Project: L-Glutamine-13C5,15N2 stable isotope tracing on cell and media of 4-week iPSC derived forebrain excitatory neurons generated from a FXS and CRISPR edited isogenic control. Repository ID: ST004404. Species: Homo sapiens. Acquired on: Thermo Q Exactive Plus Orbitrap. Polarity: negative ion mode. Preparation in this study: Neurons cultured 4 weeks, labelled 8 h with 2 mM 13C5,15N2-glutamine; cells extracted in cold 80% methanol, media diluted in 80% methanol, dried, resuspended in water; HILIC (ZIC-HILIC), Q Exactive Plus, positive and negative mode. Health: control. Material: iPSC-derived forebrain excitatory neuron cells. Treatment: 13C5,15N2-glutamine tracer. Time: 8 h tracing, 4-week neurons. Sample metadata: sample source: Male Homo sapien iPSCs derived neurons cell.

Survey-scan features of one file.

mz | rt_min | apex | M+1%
308.119 | 7.96 | 5.0e5 | -
135.019 | 7.96 | 4.3e5 | -
311.123 | 7.96 | 3.6e5 | -
360.123 | 7.96 | 3.4e5 | -
176.046 | 7.96 | 3.3e5 | -
122.071 | 7.96 | 2.4e5 | -
98.035 | 7.96 | 2.4e5 | -
314.064 | 7.96 | 2.1e5 | -
456.186 | 7.96 | 2.0e5 | -
206.067 | 7.96 | 1.9e5 | -
249.090 | 7.96 | 1.9e5 | -
97.045 | 7.96 | 1.8e5 | -
123.030 | 7.96 | 1.7e5 | -
215.057 | 7.96 | 1.7e5 | -
520.185 | 7.96 | 1.1e5 | -
248.080 | 7.96 | 2.3e5 | -
309.122 | 7.96 | 2.2e5 | -
650.240 | 7.96 | 1.6e5 | -
280.096 | 7.96 | 1.4e5 | -
690.225 | 7.96 | 1.2e5 | -
228.089 | 7.98 | 7.3e5 | -
212.094 | 7.98 | 6.3e5 | -
174.078 | 7.98 | 6.2e5 | -
243.100 | 7.98 | 4.3e5 | -
135.067 | 7.98 | 4.2e5 | -
241.084 | 7.98 | 3.9e5 | -
215.093 | 7.98 | 3.3e5 | -
257.116 | 7.98 | 3.2e5 | -
212.057 | 7.98 | 3.1e5 | -
182.047 | 7.98 | 3.0e5 | -
190.081 | 7.98 | 2.7e5 | -
152.082 | 7.98 | 2.7e5 | -
97.003 | 7.98 | 2.4e5 | -
271.095 | 7.98 | 2.3e5 | -
229.073 | 7.98 | 2.2e5 | -
259.095 | 7.98 | 2.2e5 | -
195.067 | 7.98 | 2.1e5 | -
172.070 | 7.98 | 2.1e5 | -
125.071 | 7.98 | 2.0e5 | -
246.100 | 7.98 | 2.0e5 | -
266.116 | 7.98 | 1.9e5 | -
155.079 | 7.98 | 1.8e5 | -
298.106 | 7.98 | 1.4e5 | -
241.217 | 7.98 | 1.4e5 | -
273.111 | 7.98 | 1.3e5 | -
295.077 | 7.98 | 1.3e5 | -
310.126 | 7.99 | 4.8e5 | -
296.115 | 7.99 | 3.9e5 | -
399.096 | 7.99 | 2.2e5 | -
592.252 | 7.99 | 1.7e5 | -
667.215 | 7.99 | 1.4e5 | -
443.080 | 7.99 | 1.4e5 | -
312.111 | 8.01 | 7.6e5 | -
177.040 | 8.01 | 5.8e5 | -
176.072 | 8.01 | 5.7e5 | -
131.078 | 8.01 | 5.1e5 | -
180.087 | 8.01 | 4.6e5 | -
158.061 | 8.01 | 2.3e5 | -
105.018 | 8.01 | 1.7e5 | -
268.136 | 8.01 | 1.6e5 | -
630.236 | 8.01 | 1.6e5 | -
263.125 | 8.01 | 1.4e5 | -
622.249 | 8.01 | 3.1e5 | 63
326.188 | 8.01 | 1.9e5 | -
552.226 | 8.01 | 1.9e5 | -
296.102 | 8.01 | 1.8e5 | -
500.179 | 8.01 | 1.0e5 | -
90.026 | 8.03 | 6.1e5 | -
312.119 | 8.03 | 5.9e5 | -
457.182 | 8.03 | 5.2e5 | 21
118.053 | 8.03 | 5.0e5 | -
141.018 | 8.03 | 4.7e5 | -
188.069 | 8.03 | 4.4e5 | -
518.170 | 8.03 | 4.4e5 | -
178.048 | 8.03 | 3.1e5 | -
222.062 | 8.03 | 2.6e5 | -
535.235 | 8.03 | 2.3e5 | -
277.033 | 8.03 | 2.1e5 | -
311.115 | 8.03 | 1.9e5 | -
268.129 | 8.03 | 1.9e5 | -
661.190 | 8.03 | 1.2e5 | -
627.262 | 8.03 | 1.1e5 | -
652.246 | 8.03 | 2.4e5 | -
525.214 | 8.03 | 1.2e5 | -
635.248 | 8.03 | 1.0e5 | -
309.109 | 8.05 | 4.7e5 | -
99.044 | 8.05 | 3.0e5 | -
272.126 | 8.05 | 2.2e5 | -
238.095 | 8.05 | 9.8e4 | -
317.119 | 8.06 | 3.2e5 | -
534.166 | 8.06 | 1.6e5 | -
580.153 | 8.06 | 9.8e4 | -
152.046 | 8.08 | 7.7e5 | -
123.019 | 8.08 | 7.6e5 | -
147.030 | 8.08 | 7.4e5 | -
196.062 | 8.08 | 7.4e5 | -
134.071 | 8.08 | 7.4e5 | -
89.013 | 8.08 | 7.0e5 | -
200.094 | 8.08 | 7.0e5 | -
225.089 | 8.08 | 7.0e5 | -
